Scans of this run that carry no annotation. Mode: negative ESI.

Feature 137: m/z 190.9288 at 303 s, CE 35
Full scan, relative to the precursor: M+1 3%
146.8265:100

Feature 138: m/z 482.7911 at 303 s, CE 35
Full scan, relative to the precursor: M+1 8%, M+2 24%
336.7785:100 464.7418:10 395.0762:7 190.9223:5 437.0374:5 447.1892:4 459.2630:4 436.0071:4 338.0096:3 335.0208:3

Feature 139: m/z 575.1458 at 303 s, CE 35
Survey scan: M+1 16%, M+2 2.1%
530.9525:100 529.0479:89 429.2075:75 528.2321:64 529.8559:37 484.8669:22 566.3030:21 501.1170:16 551.9041:14 556.8459:13 292.8010:12 429.9742:10 552.8978:9

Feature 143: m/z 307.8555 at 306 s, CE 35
263.7679:100 217.8737:5 261.9929:3

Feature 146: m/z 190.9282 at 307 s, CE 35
146.9052:100 110.8589:2

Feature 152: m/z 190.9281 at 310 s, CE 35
146.9088:100

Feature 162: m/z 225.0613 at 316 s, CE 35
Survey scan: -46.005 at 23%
179.0885:100 180.9839:12 206.8853:6 152.9921:3

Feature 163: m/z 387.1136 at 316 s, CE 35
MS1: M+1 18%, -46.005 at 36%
341.1278:100 343.1771:4 368.8861:4

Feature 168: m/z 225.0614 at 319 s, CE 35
179.0023:100 181.0464:15 207.0963:12 119.0718:5 169.0543:5 164.9663:4 150.9264:2

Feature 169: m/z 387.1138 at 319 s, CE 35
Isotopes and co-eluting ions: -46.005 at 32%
341.0686:100 343.2831:3 369.0001:3 241.9648:2 297.9529:2

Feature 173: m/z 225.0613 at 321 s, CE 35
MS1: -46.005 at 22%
179.0021:100 180.9088:33 207.0988:14 152.9626:6 204.8873:6 166.9765:4

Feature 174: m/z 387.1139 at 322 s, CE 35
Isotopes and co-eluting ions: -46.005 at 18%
341.0950:100 342.9769:3

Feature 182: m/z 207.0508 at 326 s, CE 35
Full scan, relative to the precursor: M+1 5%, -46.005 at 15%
163.0262:100 180.9162:17 164.8166:7 160.9739:3

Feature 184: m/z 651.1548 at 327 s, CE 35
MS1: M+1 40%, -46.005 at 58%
632.7856:100 617.1905:87 560.6254:30 574.7742:28 515.4949:19 608.0438:16 583.7811:14 607.2508:14 342.8427:13 623.6509:10 566.9731:9 604.8801:7 502.8028:5 605.7696:3

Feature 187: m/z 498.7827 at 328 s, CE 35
352.9022:100 190.8733:39 452.7652:26 468.1880:25 455.0423:20 408.7415:16 352.0432:13 350.7974:11 410.8040:8 308.1591:7 338.9769:6 425.3924:5 475.8028:4 147.1818:4

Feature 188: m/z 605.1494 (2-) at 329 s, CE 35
269.0874:100 563.3588:59 473.3290:43 545.3441:35 561.2789:13 459.7560:11 549.7470:8 548.0422:7 560.5696:7 582.7693:7 515.7006:6 508.7725:6 431.4470:5 514.8521:5

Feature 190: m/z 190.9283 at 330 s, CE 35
146.9373:100

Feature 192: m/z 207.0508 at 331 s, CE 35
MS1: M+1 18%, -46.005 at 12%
162.9674:100 181.0375:14 164.8910:12 160.9594:3 146.8755:2

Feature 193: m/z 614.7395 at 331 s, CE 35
535.3062:100 524.5544:81 569.0587:57 510.9632:35 570.3777:23 567.9670:19 556.8672:19 540.7674:18 468.3293:17 219.1953:17

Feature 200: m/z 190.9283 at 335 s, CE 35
146.8692:100

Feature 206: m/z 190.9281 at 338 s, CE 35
146.8398:100

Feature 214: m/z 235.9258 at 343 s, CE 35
145.8300:100 191.7710:11

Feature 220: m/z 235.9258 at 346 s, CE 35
145.9073:100 191.9290:11 191.1240:3

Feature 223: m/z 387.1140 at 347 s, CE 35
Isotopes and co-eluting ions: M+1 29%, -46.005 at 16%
341.1112:100 368.9612:4

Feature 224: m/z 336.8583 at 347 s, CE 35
190.9501:100 292.8855:61 146.8369:17 262.8536:14 290.6974:11 265.1439:2

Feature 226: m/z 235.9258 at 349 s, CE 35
145.8975:100

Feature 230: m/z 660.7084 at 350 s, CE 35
352.9103:100 262.9454:16 570.7627:12 614.3546:9 470.0272:8 347.8970:8 615.0215:7 597.0153:5 624.4315:4 483.1251:3 576.8529:3 599.0435:3 351.0281:2 264.7129:2

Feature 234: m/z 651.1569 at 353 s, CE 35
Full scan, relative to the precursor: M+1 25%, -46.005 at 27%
605.5848:100 628.0969:84 618.8466:40 521.9420:39 504.8217:38 615.0217:35 615.7146:32 607.6908:24 606.9041:23 414.8185:18 619.5690:17 561.8060:17 632.7245:15 604.7996:14

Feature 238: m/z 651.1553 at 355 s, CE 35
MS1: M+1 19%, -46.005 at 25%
604.9405:100 605.8754:84 560.7829:76 607.9029:56 558.3613:38 505.8076:37 532.7112:35 632.7549:30 561.9030:29 583.2278:20 606.9335:19 562.5333:14 568.5391:10

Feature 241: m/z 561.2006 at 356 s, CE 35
517.4305:100 515.1752:87 471.2811:41 414.9940:22 381.7476:20 542.4160:17 546.7487:14 538.3592:13 445.3321:12 487.0579:12 505.5593:11 543.7855:9 416.1520:8 488.2784:8

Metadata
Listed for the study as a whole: Petroselinum crispum, blank sample
Mass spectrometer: LTQ-FT (Thermo Fisher Scientific)
Run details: cultivar: Paramount; treatment: cultivation shelf grown, 34S labeled; organism: Petroselinum crispum
Data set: LC-MS analysis of parsley
